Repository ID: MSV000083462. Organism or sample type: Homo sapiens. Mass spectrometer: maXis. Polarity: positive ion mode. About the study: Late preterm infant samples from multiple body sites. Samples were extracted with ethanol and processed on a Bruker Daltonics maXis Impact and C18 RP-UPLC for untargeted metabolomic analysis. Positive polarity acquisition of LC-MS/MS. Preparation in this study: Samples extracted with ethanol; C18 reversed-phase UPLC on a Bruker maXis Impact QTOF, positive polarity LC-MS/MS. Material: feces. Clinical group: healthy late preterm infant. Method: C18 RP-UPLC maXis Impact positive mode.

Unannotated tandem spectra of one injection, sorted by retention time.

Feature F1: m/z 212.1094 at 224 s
+++ (above 20% of base peak): 105.0389	149.0665
++ (5-20%): 95.0538	106.0424	77.0429	150.0701

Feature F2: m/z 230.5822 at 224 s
+++ (above 20% of base peak): 105.0386	149.0667	215.0331	197.0221
++ (5-20%): 179.0100	95.0543	150.0692	160.9976	106.0415	216.0364	77.0436

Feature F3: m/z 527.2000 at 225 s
+++ (above 20% of base peak): 181.0574	185.0889
++ (5-20%): 182.0602	153.0611	325.1061
+ (below 5%): 199.0687

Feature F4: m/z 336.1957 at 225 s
+++ (above 20% of base peak): 130.0707	176.0783
++ (5-20%): 131.0743	146.1033	177.0819	215.0323	230.0786	105.0381	222.0881
+ (below 5%): 131.0544	197.0203	285.0775	103.0600	149.0651

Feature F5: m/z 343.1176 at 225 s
+++ (above 20% of base peak): 105.0382	163.0827	181.0580
++ (5-20%): 164.0868	106.0427	137.0655	121.0693	163.0550	140.0545
+ (below 5%): 305.2368	123.0854	149.1035	136.0755

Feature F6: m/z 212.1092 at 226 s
+++ (above 20% of base peak): 105.0387	149.0662
++ (5-20%): 95.0533	106.0423	77.0424	150.0693

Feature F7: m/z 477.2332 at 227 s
+++ (above 20% of base peak): 279.1500	297.1613	237.1011	223.0849	211.0839
++ (5-20%): 280.1540	298.1652	261.1387	251.1182	199.0833	213.0998	225.1001	238.1054	99.0861	224.0890
+ (below 5%): 250.1086	233.1052	212.0873

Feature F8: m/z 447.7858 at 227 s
+++ (above 20% of base peak): 133.0924	89.0635	177.1201	144.0823	225.1743	425.2415	383.1720	269.2021	211.1555	124.0865	218.1080
++ (5-20%): 236.1512	285.2005	157.1090	159.1233	178.1313	233.0847	311.2173	175.0925	183.1245	265.2068	213.1744	227.1864	243.1912	234.0920	426.2499	445.2578	235.1393	251.0924	283.2164	145.1075	155.1102	286.1313	127.1279	416.2430	425.7386

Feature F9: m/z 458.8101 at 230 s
+++ (above 20% of base peak): 133.0924	89.0645	251.1737	177.1199
++ (5-20%): 233.0865	102.0713	124.0869	73.0339	457.2534	87.0490	80.0601	121.0714	184.1425	221.1504	232.0803	134.0957	201.1325	90.0682	249.1579	456.2780	116.0773	204.0540	145.1077	86.0997	166.0959	137.1043	173.1376
+ (below 5%): 202.1309	296.2208	457.3007	131.0758	146.1044	167.1143	181.1397	151.0427	149.1393

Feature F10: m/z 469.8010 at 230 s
+++ (above 20% of base peak): 133.0916	89.0641	177.1205	144.0852	467.2888	447.2615	372.2714	277.1118	87.0492	166.0984	261.1226
++ (5-20%): 344.1946	468.2716	221.1440	240.1235	196.0961	251.0848	102.0736	275.0952	124.0888	218.1075	467.2407	134.0980	127.1158	233.0824	303.1226	147.1212	156.0812	353.2601	107.0738	157.1009

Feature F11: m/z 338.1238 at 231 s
+++ (above 20% of base peak): 130.0705	176.0786	336.2038	338.1221	183.0602	152.0780	318.2196	221.0895	215.1266	121.0698
++ (5-20%): 139.1178	170.0905	110.0643	321.2296	146.1043	180.1098	319.2172	149.1024	171.1061	335.1958	320.2307	177.0822	105.0397	137.0661	263.1021	112.0450	95.0532	107.0904	124.0825	107.0546	220.1390	105.0731	248.1774	175.0934	169.0799	225.1329

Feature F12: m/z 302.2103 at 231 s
+++ (above 20% of base peak): 132.0351	142.0928	86.0281	112.1171
++ (5-20%): 256.2027	96.0855	188.0996	104.0393	160.1039	158.1258	124.0815	99.0859

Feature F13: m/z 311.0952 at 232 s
+++ (above 20% of base peak): 156.0840	156.0186	108.0495	311.0948
++ (5-20%): 92.0542	245.1141	154.0682	218.0325	155.0756	157.0868	173.0663
+ (below 5%): 230.0898

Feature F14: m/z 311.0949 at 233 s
+++ (above 20% of base peak): 156.0840	156.0186	108.0494	92.0541
++ (5-20%): 311.0948	245.1144	154.0679	218.0327	173.0662	155.0757	157.0868
+ (below 5%): 230.0903	141.0595

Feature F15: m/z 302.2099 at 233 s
+++ (above 20% of base peak): 132.0352	142.0929	86.0284	112.1174
++ (5-20%): 256.2018	96.0855	188.1005	158.1239	104.0383	99.0850	124.0808	133.0392

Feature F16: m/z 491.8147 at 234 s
+++ (above 20% of base peak): 133.0927	89.0639	177.1203	144.0855
++ (5-20%): 490.3027	155.1077	103.0430	196.0952	469.2676	124.0861	489.3020	73.0348	166.0921	489.2426	184.0808	221.1455	277.1055	218.1094	149.0641	146.1045	159.1225	86.0991	402.2426

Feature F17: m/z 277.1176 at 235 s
+++ (above 20% of base peak): 277.1184	232.1800	120.0868
++ (5-20%): 214.1677	119.0779	233.1835	105.0702
+ (below 5%): 204.1835	130.0712	118.0695	91.0590	117.0773	211.0843	129.0778	95.0526	108.0477	103.0552	123.0886	121.0715	260.2135	107.0555	131.0889	132.0875	81.0752	135.1060	144.0882

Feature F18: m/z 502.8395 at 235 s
+++ (above 20% of base peak): 133.0924	89.0637	121.0710	177.1198	406.2959
++ (5-20%): 459.1540	124.0872	255.1834	102.0734	144.0834	227.1855	501.2812	86.0999	221.1502	155.1076	146.0991	407.2997	277.1190	134.0971	243.1832	500.2957	142.0979	80.0597	271.1813	369.1167	175.1042	283.1763	424.3083
+ (below 5%): 131.0776	379.1931	166.0957	103.0607	87.0477	211.1868	190.9636

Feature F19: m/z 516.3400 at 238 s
+++ (above 20% of base peak): 133.0925	89.0649	102.0740	177.1190	124.0860	135.1221	378.1706	211.1803	73.0336	230.1487
++ (5-20%): 482.3101	305.1510	87.0495	193.1669	80.0602	470.2267	372.2577	109.1072	513.3051	514.3168	500.3258	243.0994	131.0772	137.1013	212.1382	175.1530	257.2000	157.1109	281.2403	323.2137	146.1017	107.0894	103.0446	121.0703	239.1891	119.0939

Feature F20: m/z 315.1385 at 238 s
+++ (above 20% of base peak): 149.0671	105.0386	107.0544
++ (5-20%): 150.0702	133.0711

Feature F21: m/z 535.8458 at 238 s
+++ (above 20% of base peak): 133.0923	89.0639	177.1209	144.0841	102.0739
++ (5-20%): 221.1477	166.0997	155.1088	134.0961	513.2993	146.1054	311.1206	533.2734	80.0597	178.1245	533.3616	337.1210	277.1135	124.0884	534.3245	175.1079	181.0588	73.0319	131.0771	188.1122	347.1828	243.1313	265.1762	293.1598	263.0983

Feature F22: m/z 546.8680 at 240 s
+++ (above 20% of base peak): 337.1207	133.0925	89.0647	177.1216
++ (5-20%): 310.1758	338.1250	233.0898	144.0835	102.0731	544.3666	466.3116	461.1714	339.1272	87.0493	443.1711	545.3022
+ (below 5%): 124.0873	80.0596	213.1315	221.1491	156.0832	166.0995

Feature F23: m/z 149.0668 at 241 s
+++ (above 20% of base peak): 105.0396	95.0544	77.0437
++ (5-20%): 149.0670	106.0472

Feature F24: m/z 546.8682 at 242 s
+++ (above 20% of base peak): 337.1201	213.1330	133.0929
++ (5-20%): 310.1724	338.1249	225.0776	233.0887	89.0645	177.1207	197.0842	116.0761	211.1526	545.3218
+ (below 5%): 155.1131	144.0846	124.0881

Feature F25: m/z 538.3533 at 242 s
+++ (above 20% of base peak): 247.0968	265.1091	109.1062	155.1157	401.2011	337.1179	229.0843	536.3159	311.1196	137.1011	89.0642	142.0629
++ (5-20%): 133.0602	383.1974	133.0914	535.2966	419.2135	535.3493	95.0895	211.0707	205.0453	102.0724	283.1300	299.1522	536.3676	149.0654	124.0509	248.1010	402.2081	255.1289	121.0685	221.1201	365.1763	177.1225	213.9804	113.0650

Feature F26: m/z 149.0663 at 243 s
+++ (above 20% of base peak): 105.0402	95.0544	77.0428
++ (5-20%): 149.0670	106.0480

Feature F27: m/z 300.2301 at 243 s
+++ (above 20% of base peak): 85.0330	149.0667	139.1176	241.1542
++ (5-20%): 300.2292	132.0340	105.0380	144.1089	111.1217	138.1335	142.0916	225.1131	157.1050	247.0978	121.0711
+ (below 5%): 298.2094	95.0515	256.2018	95.0921	215.0298	137.1032	107.0903	217.1118	229.0860

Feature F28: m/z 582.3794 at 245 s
+++ (above 20% of base peak): 133.0920	89.0641	487.1888	124.0864	177.1196
++ (5-20%): 469.1794	102.0718	80.0589	146.1020	267.1688	337.1229	579.3508	246.9894	580.3658	87.0485	73.0325	297.2337	488.1921	489.1913	470.1879	155.1087	389.2269
+ (below 5%): 213.9801	134.0973	144.0839

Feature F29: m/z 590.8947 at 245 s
+++ (above 20% of base peak): 133.0919	89.0645	307.1846	107.0534	177.1208	349.1960	102.0725	387.1747
++ (5-20%): 337.1197	221.1465	155.1061	131.0548	485.1507	283.1840	166.0990	144.0850	133.0544	211.9406	124.0872	111.0770	405.1893	589.3353	361.1975	187.1216	189.1345	213.1341	87.0487	131.9809	131.0745	199.1318	331.1842	487.1930	193.9290	181.0566	203.0792	146.1019

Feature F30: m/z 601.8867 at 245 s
+++ (above 20% of base peak): 133.0917	177.1205	89.0640	144.0848	166.0966
++ (5-20%): 337.1187	289.1153	291.1703	365.1532	221.1460	289.1558	155.1061	283.1864	188.1114	124.0855	107.0541	102.0727	210.1270	254.1472	90.0673	599.3950	87.0467	175.0982	146.0996	290.1202	199.1331	253.1465	287.1418	213.1321	309.1972	261.1227
+ (below 5%): 481.2896

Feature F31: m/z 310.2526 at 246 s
+++ (above 20% of base peak): 292.2412	310.2531	138.1344
++ (5-20%): 293.2444	264.2443	274.2288
+ (below 5%): 156.0822	131.0545	264.2151	85.0335

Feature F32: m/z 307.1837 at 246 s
+++ (above 20% of base peak): 292.2408	131.0551	107.0546	138.1342
++ (5-20%): 173.1040	133.0715	147.0876	121.0707	293.2421	132.0603	264.2446	187.1224	107.0907	174.1074	97.0677	159.0868	274.2269
+ (below 5%): 175.1205	264.2108	133.1065	164.1494	159.1254	131.0912	145.0723	146.1034

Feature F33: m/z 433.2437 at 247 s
+++ (above 20% of base peak): 107.0541	131.0548	149.0671	173.1034	307.1849	203.0798
++ (5-20%): 133.0717	159.0890	187.1216	147.0865	433.2383	173.0681	361.1960	349.1931	213.1366	157.0704	189.1365	145.0720	121.0699	108.0589	213.1727	171.0907	243.0986	95.0906	209.1289	431.2274	378.1725	287.2136	430.3054	132.0584	185.0698	147.1257
+ (below 5%): 131.0915	189.1050	109.1067	125.1007

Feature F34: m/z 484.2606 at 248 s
+++ (above 20% of base peak): 340.2808	438.2521	358.2914	341.2838
++ (5-20%): 439.2550	484.2600	359.2945	386.2870
+ (below 5%): 440.2564

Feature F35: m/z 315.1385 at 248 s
+++ (above 20% of base peak): 149.0672	105.0388
++ (5-20%): 150.0705

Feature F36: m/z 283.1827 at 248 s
+++ (above 20% of base peak): 211.0855	263.2248	107.0550	281.2368	225.1037	197.0695
++ (5-20%): 166.1331	212.0883	199.0845	222.1978	193.0735	183.0893	264.2275	207.0913	213.1020	181.0733	105.0396	210.0769	198.0715	165.0762	239.2216	281.1671	221.1025	165.1478	226.1080	195.0903	240.1153
+ (below 5%): 79.0574	235.2267	239.1192	108.0579	147.0884	227.1037	154.1336	84.0851

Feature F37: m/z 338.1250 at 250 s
+++ (above 20% of base peak): 130.0717	176.0803	336.2695	178.1320
++ (5-20%): 146.1051	336.2040	292.2423	149.0649	338.1229	274.2296	120.0867	131.0749	177.0832	335.2031	192.1101	122.0665	136.0817	180.0955	222.0855	107.0552	103.0584
+ (below 5%): 107.0904	105.0762	183.0623	290.1883	293.2484	158.0673	105.0395	132.0878	133.1061	220.1415

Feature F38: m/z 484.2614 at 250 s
+++ (above 20% of base peak): 340.2803	438.2517	358.2943	341.2825
++ (5-20%): 439.2566	359.2903	386.2926	482.3069	149.0692	481.3001	121.0720	145.1081	185.1459	481.2518	386.2522	251.1888
+ (below 5%): 387.2920	464.3242	261.1254	149.1052	128.1155	249.1243	399.1999	169.1093	194.1286	93.0763	120.0894	269.2009

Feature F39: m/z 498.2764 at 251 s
+++ (above 20% of base peak): 354.2967	452.2695	372.3072	355.2995	498.2774
++ (5-20%): 453.2713	400.3056	373.3119
+ (below 5%): 418.3151

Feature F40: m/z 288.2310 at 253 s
+++ (above 20% of base peak): 85.0329
++ (5-20%): 288.2302	229.1546	144.1092	105.0742	107.0524	121.0708	189.1447
+ (below 5%): 129.0864
